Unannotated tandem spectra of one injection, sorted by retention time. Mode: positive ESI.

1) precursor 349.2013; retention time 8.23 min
107.0857 208
109.1013 175
119.0859 225
121.1012 192
133.1015 171
151.1122 176
157.1015 205
159.1172 157
173.1328 159
185.1328 178
187.1123 167
201.1277 173
229.1229 166
271.1699 194
285.1487 164
285.1852 380
303.1596 158
303.1953 238
313.1796 407
331.1534 232
331.1909 562
349.2002 999

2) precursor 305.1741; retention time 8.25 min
95.0857 123
107.0855 146
109.0650 127
119.0857 182
131.0858 115
145.1014 155
157.1018 166
159.1171 164
173.1327 113
185.1326 173
187.1119 135
199.1473 125
203.1070 116
227.1426 131
241.1592 159
245.1542 226
247.1330 164
259.1695 265
269.1537 122
287.1642 403
287.1997 123
305.1736 999

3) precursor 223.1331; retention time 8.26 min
83.0859 441
93.0700 327
95.0857 363
97.0285 425
107.0856 968
119.0856 324
121.1013 692
125.0963 596
135.1171 526
137.0965 293
145.1016 401
149.0601 509
149.0963 394
159.1171 367
163.1119 992
165.0916 301
177.0919 312
177.1281 449
181.1226 675
199.9973 364
205.1226 614
223.1320 999

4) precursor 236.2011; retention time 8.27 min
93.0699 25
96.0809 29
108.0809 67
110.0966 162
121.0886 33
136.1123 619
137.0965 50
154.1229 103
236.2012 999

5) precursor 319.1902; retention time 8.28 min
95.0856 205
107.0856 183
109.1015 207
119.0858 215
121.1012 204
133.1013 204
145.1013 198
157.1015 186
159.1167 235
171.1167 258
185.1327 184
213.1277 201
213.1643 170
241.1224 180
255.1377 172
273.1488 176
273.1848 442
283.1327 173
283.1689 262
301.1433 261
301.1798 578
319.1899 999

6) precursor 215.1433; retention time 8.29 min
81.0701 51
93.0699 53
95.0494 79
95.0855 86
105.0697 46
119.0855 123
131.0858 73
143.0853 50
145.1014 186
155.0858 60
156.0935 47
157.1013 109
159.0807 158
159.1170 60
169.1010 69
171.1164 49
173.0962 95
173.1320 88
182.1092 122
187.1481 88
197.1326 227
215.1434 999

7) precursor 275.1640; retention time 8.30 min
95.0493 57
95.0856 64
107.0854 71
109.0650 67
119.0857 68
133.1012 64
145.1013 104
157.1012 86
159.0802 99
169.1020 54
171.1172 69
173.0962 73
187.1124 54
187.1485 62
197.1324 108
215.1075 62
215.1433 999
229.1232 83
229.1582 90
257.1168 104
257.1545 117
275.1633 363

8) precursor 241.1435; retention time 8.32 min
93.0700 104
95.0856 121
107.0856 319
109.1013 101
119.0857 175
121.1013 974
123.0805 148
125.0963 378
133.1012 96
135.1169 999
145.1013 155
153.1276 130
159.1171 146
161.0962 77
163.1119 498
165.0911 123
167.0707 74
177.1277 238
181.1224 319
205.1225 537
223.1329 360
241.1432 636

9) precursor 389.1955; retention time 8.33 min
95.0491 46
107.0860 67
109.0645 43
119.0855 93
121.1014 43
133.1013 85
135.0806 47
145.1014 49
157.1017 46
171.1165 46
195.1168 90
241.1232 46
297.1851 44
307.1724 60
325.1794 92
325.2162 73
329.1750 45
343.1915 133
353.1758 91
371.1852 248
371.2235 71
389.1943 999

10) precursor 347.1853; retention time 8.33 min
81.0702 82
95.0492 83
95.0856 79
107.0856 89
109.0650 87
109.1015 85
131.0856 93
145.1013 93
157.1013 87
165.0546 175
165.1279 83
171.1170 86
199.1122 81
255.1751 89
269.1543 87
283.1690 213
287.1640 153
301.1798 206
311.1638 175
329.1749 298
329.2118 108
347.1845 999

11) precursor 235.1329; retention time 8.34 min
93.0700 82
105.0700 92
107.0854 77
119.0857 128
133.1012 205
147.0444 84
147.0806 128
147.1174 100
149.0959 74
157.1016 83
159.0803 68
161.0964 356
161.1326 93
171.1168 72
175.1123 184
177.0905 71
179.0708 316
189.1275 113
203.1068 261
217.1228 161
217.1587 69
235.1329 999

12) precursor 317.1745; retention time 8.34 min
95.0857 119
107.0858 147
109.1012 115
119.0858 157
131.0857 119
143.0857 137
145.1017 168
157.1018 186
159.1173 148
171.1171 115
173.1328 123
183.1172 137
197.1328 115
201.1278 124
215.1070 117
257.1537 133
271.1696 272
281.1539 117
289.1792 150
299.1638 287
299.1996 173
317.1741 999

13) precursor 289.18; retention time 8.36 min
95.0855 177
107.0856 180
109.0650 190
119.0855 164
145.1015 190
151.0755 487
157.1016 199
159.1169 172
171.1170 191
173.1327 167
185.1326 178
187.1121 163
211.1484 174
215.1072 158
229.1225 176
229.1587 222
243.1385 187
243.1748 198
271.0967 180
271.1324 179
271.1691 663
289.1791 999

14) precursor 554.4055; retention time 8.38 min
95.0855 56
102.0549 24
110.0965 25
121.1012 17
133.1015 19
138.0915 26
147.1169 20
156.1021 101
220.1699 16
238.1803 74
266.2112 16
284.2215 24
294.2059 48
312.2163 111
426.3372 21
444.3472 76
462.3577 72
480.3684 55
500.3736 58
518.3842 159
536.3951 197
554.4057 999

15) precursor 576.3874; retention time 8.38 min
184.0745 20
232.1678 45
293.1721 201
306.2042 57
419.2785 47
502.3499 445
576.3884 999

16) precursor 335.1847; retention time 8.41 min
81.0702 146
93.0702 136
95.0859 219
105.0701 150
107.0858 198
109.1012 160
119.0857 157
121.1015 165
133.1017 178
145.1015 146
159.1172 175
201.1281 128
229.1230 141
243.1387 174
257.1541 145
271.1699 241
289.1796 216
299.1641 251
317.1381 140
317.1748 463
317.2114 122
335.1840 999

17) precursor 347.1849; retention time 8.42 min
95.0856 84
107.0857 92
109.1013 76
119.0857 85
121.0648 70
133.1015 90
149.0962 69
157.1016 84
159.1174 73
171.1172 70
183.1171 70
185.1331 80
213.1282 70
241.1588 91
269.1533 76
283.1690 112
287.1640 118
301.1797 140
311.1641 97
329.1744 236
329.2122 84
347.1843 999

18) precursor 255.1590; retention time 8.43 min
95.0857 51
109.1013 179
125.0962 45
135.0807 42
137.0963 67
139.0755 118
149.1327 122
151.1483 115
167.1433 88
191.1433 44
195.1382 999
255.1589 101

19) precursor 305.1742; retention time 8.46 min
81.0702 171
83.0493 153
105.0700 160
107.0856 234
109.0650 143
119.0859 263
121.1013 149
133.1015 150
145.1013 185
157.1019 172
159.1169 160
171.1174 205
175.1121 147
187.1121 220
199.1478 153
227.1436 257
241.1586 221
245.1535 229
259.1691 300
269.1531 196
287.1643 999
305.1736 928

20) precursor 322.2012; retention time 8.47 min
83.0494 59
119.0856 76
187.1120 81
189.1278 53
227.1440 68
241.1593 66
269.1542 62
287.1641 999
305.1744 229
322.2016 143

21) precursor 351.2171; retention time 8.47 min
95.0856 176
97.0649 260
107.0855 71
113.0962 510
121.0650 66
121.1015 58
137.0962 62
155.1069 999
159.1168 67
165.0912 61
175.1122 58
217.1230 59
235.1326 109
287.1637 70
287.2002 60
305.1739 77
315.1586 59
315.1959 70
332.7373 66
333.1688 106
333.2060 71
351.2174 162

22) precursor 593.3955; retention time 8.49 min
201.1513 12
214.1594 270
216.1765 28
228.1756 26
229.1831 125
256.2061 81
324.2694 41
461.3536 94
513.3845 15
515.3636 12
531.3976 37
575.3833 48
593.3964 999

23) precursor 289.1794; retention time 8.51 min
95.0856 167
105.0703 177
107.0857 157
109.0650 174
119.0859 219
123.0806 149
133.1013 183
145.1015 205
151.0758 274
159.1169 149
169.1015 193
171.1170 187
173.0966 183
187.1120 168
229.1223 154
229.1590 192
231.1380 205
243.1384 180
243.1746 162
271.1337 192
271.1696 622
289.1794 999

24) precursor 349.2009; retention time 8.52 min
81.0702 151
95.0858 180
105.0700 173
107.0859 197
109.1014 190
119.0856 209
121.1014 188
133.1017 193
145.1014 166
149.0966 172
157.1018 146
159.1173 225
161.0964 176
173.1329 156
229.1222 152
271.1700 279
285.1855 330
303.1589 170
303.1955 204
313.1797 410
331.1909 556
349.2006 999

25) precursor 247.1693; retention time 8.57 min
81.0701 312
105.0700 336
107.0855 228
109.0650 369
119.0857 181
124.0872 288
131.0858 401
133.1015 199
143.0858 222
145.1016 271
155.0858 458
157.1016 404
159.1171 562
169.1014 274
171.1166 212
187.1481 335
199.1482 313
201.1639 182
205.1592 257
211.1483 656
229.1590 462
247.1694 999

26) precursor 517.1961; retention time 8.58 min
79.0544 53
93.0701 98
95.0856 110
105.0695 60
107.0857 114
109.1014 62
119.0858 88
121.1014 89
133.1015 117
135.1170 70
143.0864 86
145.1016 98
168.9550 61
175.1121 59
185.0960 58
265.1230 64
283.1365 64
283.1714 69
473.2530 63
517.1998 999

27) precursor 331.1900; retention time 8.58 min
81.0701 82
105.0700 85
107.0858 74
109.1011 69
113.0598 107
119.0859 70
121.1016 78
133.1013 74
143.0859 68
157.1014 96
171.1172 101
173.1328 69
183.1174 79
211.1122 88
225.1643 68
267.1751 87
271.1692 87
285.1844 188
295.1685 95
313.1435 103
313.1793 234
331.1889 999

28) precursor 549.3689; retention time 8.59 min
214.1594 119
229.1838 56
461.3532 462
487.3698 134
531.3585 44
549.3692 999

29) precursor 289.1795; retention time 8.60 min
109.0649 138
119.0857 153
121.1013 135
131.0857 137
133.1011 196
145.1017 137
151.0756 487
159.1172 138
171.1172 187
173.0966 158
185.1328 143
187.1123 169
201.1276 134
215.1068 153
229.1594 215
231.1387 138
243.1389 146
243.1746 150
253.1588 133
271.1329 168
271.1696 478
289.1794 999

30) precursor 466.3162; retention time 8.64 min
81.0701 329
95.0856 509
105.0700 309
106.0500 434
107.0857 559
109.1014 696
119.0857 499
121.1013 672
133.1013 517
135.1170 735
145.1016 345
147.1171 646
149.1328 367
159.1172 638
161.1328 642
173.1327 499
175.1484 457
187.1484 700
243.2111 390
325.2530 291
430.2956 999
448.3051 291

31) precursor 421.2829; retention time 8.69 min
80.0497 76
91.0544 43
93.0701 47
94.0653 306
95.0857 46
105.0701 41
119.0857 62
142.0266 95
245.2263 52
262.2530 999
280.2633 109
360.2305 41

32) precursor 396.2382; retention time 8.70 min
81.0701 64
83.0494 999
93.0700 105
95.0492 437
95.0856 267
107.0855 115
115.0753 127
121.1013 269
123.0806 164
137.0963 163
139.1118 329
140.1071 91
143.0706 75
156.1388 76
161.0956 63
163.1117 116
165.0912 957
179.1432 356
214.1440 62
360.2175 105
378.2279 262
396.2383 198

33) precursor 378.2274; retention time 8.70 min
81.0701 49
93.0700 136
95.0493 663
95.0856 206
119.0857 42
121.1014 321
137.0962 209
139.1119 341
156.1383 87
165.0912 999
223.0969 43

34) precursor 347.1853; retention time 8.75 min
81.0701 91
95.0857 143
105.0704 100
107.0855 151
109.0650 139
109.1016 98
121.1017 108
135.0807 94
157.1014 96
159.1170 162
171.1168 94
199.1120 104
237.1647 95
269.1536 106
283.1692 225
287.1642 120
301.1797 218
311.1643 200
315.1559 94
329.1750 374
329.2115 104
347.1844 999

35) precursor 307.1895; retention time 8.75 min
93.0700 255
99.0441 320
109.0649 397
109.1013 328
112.1120 317
119.0861 394
121.1009 478
133.1012 330
145.1015 385
159.1170 354
173.1329 235
187.1119 345
189.1272 260
205.1225 309
233.1539 317
243.1750 330
247.1693 250
261.1488 265
261.1849 316
271.1687 325
289.1794 667
307.1888 999

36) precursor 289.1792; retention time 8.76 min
90.9770 107
107.0857 104
109.0651 152
119.0857 101
145.1014 122
151.0759 259
157.1014 107
159.1176 120
161.0964 100
171.1169 112
173.0964 121
183.1172 101
189.1274 109
197.1330 97
225.1646 106
229.1590 126
243.1382 132
243.1746 118
261.1594 109
271.1338 131
271.1690 293
289.1793 999

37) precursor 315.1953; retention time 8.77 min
81.0702 30
105.0698 33
107.0857 27
109.1014 16
119.0858 45
121.1010 28
133.1015 35
135.0805 28
145.1014 39
157.1011 40
159.1171 41
171.1172 40
185.1330 25
197.1323 24
209.1319 31
213.1277 27
251.1794 46
269.1894 30
287.1998 25
297.1488 32
297.1844 221
315.1954 999

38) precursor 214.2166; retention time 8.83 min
81.0702 140
83.0857 71
85.0651 8
85.1015 25
95.0496 9
95.0857 183
97.1014 52
109.1013 89
123.1168 28
141.0005 37
149.9403 62
158.0273 8
184.2054 8
196.2057 48
214.2170 999

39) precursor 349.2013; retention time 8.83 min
95.0857 213
107.0856 205
173.0964 237
183.1168 215
193.0860 415
197.1329 246
203.1069 367
211.1483 439
219.1019 542
221.1170 343
229.1232 285
247.0963 223
257.1539 999
261.1487 242
265.1062 213
269.1898 204
275.1649 354
285.1846 568
303.1949 272
313.1790 439
331.1904 599
349.2007 895

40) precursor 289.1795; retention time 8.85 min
95.0856 114
107.0854 152
109.0650 160
119.0859 194
133.1013 136
145.1014 146
147.1167 143
151.0755 211
157.1015 141
159.1165 182
171.1171 161
173.0971 197
183.1171 127
185.1327 136
187.1120 164
189.1279 136
229.1592 134
231.1379 176
243.1381 137
243.1744 261
271.1692 470
289.1794 999

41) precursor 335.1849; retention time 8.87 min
81.0702 188
95.0856 155
105.0703 138
107.0856 236
109.1015 172
119.0858 144
121.1013 153
133.1015 144
137.0965 118
147.1172 128
157.1014 121
159.1173 162
171.1168 119
173.1329 166
185.1326 120
257.1535 136
271.1698 210
289.1805 143
299.1648 188
317.1750 319
317.2119 131
335.1837 999

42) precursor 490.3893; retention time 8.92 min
93.0699 45
110.0966 999
472.3788 232
490.3900 491

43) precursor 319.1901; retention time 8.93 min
95.0857 149
107.0858 188
119.0857 218
121.1014 138
135.0806 138
143.0859 144
145.1015 166
147.1170 157
159.1171 147
171.1171 247
175.1120 205
185.1332 148
199.1120 177
203.1064 141
227.1434 163
241.1594 158
259.1698 161
273.1850 372
283.1693 177
301.1438 169
301.1798 438
319.1897 999

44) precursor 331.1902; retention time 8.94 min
81.0702 66
107.0859 79
109.1013 180
111.1170 190
119.0857 73
157.1013 67
159.0806 175
169.1014 70
171.1171 78
183.1167 65
185.0965 133
203.0703 90
211.1110 83
225.1637 85
229.1226 75
267.1740 75
269.1899 107
271.1688 83
285.1845 86
295.1694 90
313.1795 243
331.1895 999

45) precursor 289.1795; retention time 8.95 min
93.0701 89
107.0857 120
109.0648 180
119.0857 108
121.1013 144
145.1018 129
149.0599 467
149.0963 118
151.0755 155
159.1170 107
173.0961 123
185.1323 90
187.1124 99
191.1069 192
201.1280 87
213.1275 96
229.1228 110
229.1588 165
243.1385 96
243.1747 133
271.1690 560
289.1796 999

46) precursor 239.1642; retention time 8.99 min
81.0700 36
85.0650 342
95.0855 49
109.0650 180
109.1011 52
119.0859 33
123.0802 19
133.1012 40
137.0963 366
151.0754 127
155.1064 37
161.0963 36
165.0917 30
165.1279 17
179.1068 162
193.1225 414
193.1593 19
221.1180 29
221.1539 411
239.1644 999

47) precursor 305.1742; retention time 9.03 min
93.0699 96
95.0855 106
107.0855 200
109.0651 162
121.1012 142
133.1014 106
145.1011 119
151.0758 205
157.1016 94
159.1172 146
161.0963 108
173.1330 96
179.0705 386
185.1326 114
187.1119 97
217.1587 94
241.1595 154
245.1532 181
259.1693 267
287.1636 452
287.1998 117
305.1732 999

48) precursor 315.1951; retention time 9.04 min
105.0701 90
107.0857 141
119.0856 70
121.1016 100
131.0854 71
135.0806 260
145.1014 86
157.1017 89
159.1172 79
161.0965 86
195.1169 81
209.1327 68
213.1278 77
215.1076 69
251.1792 106
259.1334 72
269.1898 85
279.1735 93
297.1847 229
297.2554 122
306.2617 90
315.1951 999

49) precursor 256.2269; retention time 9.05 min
81.0701 187
83.0857 40
95.0856 273
97.1013 70
109.1013 191
112.1122 139
123.1170 100
154.1228 72
179.1796 59
196.2062 999
238.2168 407
256.2272 49

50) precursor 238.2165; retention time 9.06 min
81.0700 214
95.0857 355
100.1120 41
109.1013 189
112.1123 197
123.1169 96
154.1227 97
196.2062 999
238.2169 486

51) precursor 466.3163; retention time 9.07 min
93.0701 330
95.0859 384
106.0499 501
107.0858 566
109.1013 776
119.0855 410
121.1014 578
133.1014 584
135.1169 829
145.1014 524
147.1171 595
149.1325 346
159.1171 692
161.1328 626
173.1327 491
175.1482 422
184.0737 324
187.1484 529
243.2104 370
430.2955 999
448.3054 745
466.3182 406

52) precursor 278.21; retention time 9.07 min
85.0647 42
137.0951 37
138.0927 36
204.1463 34
213.9235 239
260.1334 73
260.1691 41
278.2095 999

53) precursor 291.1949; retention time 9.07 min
95.0856 63
107.0857 62
119.0858 52
133.1012 76
145.1015 49
149.0964 56
171.1169 86
173.1332 57
175.1121 129
185.1326 51
189.1278 54
203.1433 88
211.1486 67
213.1643 97
215.1432 71
227.1803 53
229.1590 125
231.1395 89
231.1746 264
255.1744 131
273.1850 999
291.1952 452

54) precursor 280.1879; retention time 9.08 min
208.1117 47
231.1389 355
280.1877 999

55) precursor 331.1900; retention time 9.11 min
83.0495 119
93.0701 110
95.0857 90
105.0700 127
107.0857 104
119.0858 125
121.1014 104
131.0857 92
151.0758 89
157.1013 107
159.1171 112
169.1014 123
171.1171 287
183.1173 99
229.1225 100
267.1747 85
271.1688 196
285.1850 250
295.1689 115
313.1434 91
313.1799 347
331.1892 999

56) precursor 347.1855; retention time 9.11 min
81.0702 85
107.0857 103
145.1013 95
157.1016 88
159.1170 174
171.1173 139
183.1174 236
185.0966 145
187.1121 96
197.1329 88
199.1126 106
213.1274 117
231.1021 88
237.1643 95
239.1802 155
255.1744 416
257.1894 107
283.1696 259
301.1794 380
329.1741 164
329.2119 98
347.1850 999

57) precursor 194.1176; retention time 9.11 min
107.0491 36
135.0442 476
177.1152 20
194.1178 999

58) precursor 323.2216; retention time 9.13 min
79.0544 250
81.0701 302
91.0543 405
93.0699 395
95.0856 229
105.0700 395
107.0856 300
119.0856 412
121.1012 666
131.0856 361
133.1013 999
135.1169 451
145.1013 321
147.1169 757
149.0962 130
157.1013 194
171.1169 327
189.1638 171
203.1796 210
213.1639 898
231.1745 822
323.2214 479

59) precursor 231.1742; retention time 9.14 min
79.0545 35
81.0701 51
91.0543 128
93.0700 43
95.0856 39
105.0700 228
117.0700 65
119.0857 115
121.1013 77
129.0700 36
131.0857 170
133.1013 291
135.1169 44
143.0857 42
145.1014 146
147.1170 340
157.1014 83
171.1170 142
185.1327 55
187.1483 66
213.1640 542
231.1746 999

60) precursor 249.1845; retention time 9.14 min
79.0545 157
81.0702 180
91.0544 115
93.0701 353
95.0857 187
105.0700 108
107.0857 258
119.0858 125
121.1013 565
131.0854 75
133.1013 170
135.1171 409
147.1170 169
149.0964 120
149.1326 94
157.1015 78
171.1171 80
175.1122 79
189.1639 165
213.1640 203
231.1745 182
249.1850 999

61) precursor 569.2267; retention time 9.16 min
98.9754 155
112.9913 65
116.9860 80
131.0018 174
149.0125 174
158.9968 391
170.9967 60
173.0122 84
177.0073 289
185.0128 76
191.0230 75
199.0277 191
203.0232 66
217.0388 63
219.0184 107
237.0278 72
275.0442 209
287.1317 999
293.0543 552
305.1426 181
311.0647 62
523.2224 386

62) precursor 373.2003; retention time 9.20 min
81.0702 83
105.0698 87
109.0649 188
119.0857 89
121.1016 74
131.0855 70
133.1014 83
143.0858 77
145.1015 85
171.1172 105
173.1328 78
183.1172 73
185.1327 85
197.1330 67
211.1486 69
241.1584 78
267.1743 97
281.1888 87
309.1849 111
327.1963 236
355.1910 164
373.1996 999

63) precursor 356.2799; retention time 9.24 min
80.0498 54
81.0702 51
82.0653 141
91.0544 48
94.0654 78
96.0809 50
105.0700 50
109.0650 999
110.0602 56
112.0760 87
113.0599 62
119.0858 49
123.0805 47
145.1013 79
146.0968 77
149.0963 65
204.1391 48
222.1495 65
315.1560 57
315.1936 58
338.2697 76
356.2811 54

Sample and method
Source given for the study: environmental samples
Mass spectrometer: Q Exactive
Preparation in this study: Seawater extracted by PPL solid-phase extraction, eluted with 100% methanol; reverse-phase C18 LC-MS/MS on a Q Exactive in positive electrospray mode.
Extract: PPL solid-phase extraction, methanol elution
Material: seawater dissolved organic matter
Method: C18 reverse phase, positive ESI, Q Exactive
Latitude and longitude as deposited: 34.85 N, 121.47 W
Study: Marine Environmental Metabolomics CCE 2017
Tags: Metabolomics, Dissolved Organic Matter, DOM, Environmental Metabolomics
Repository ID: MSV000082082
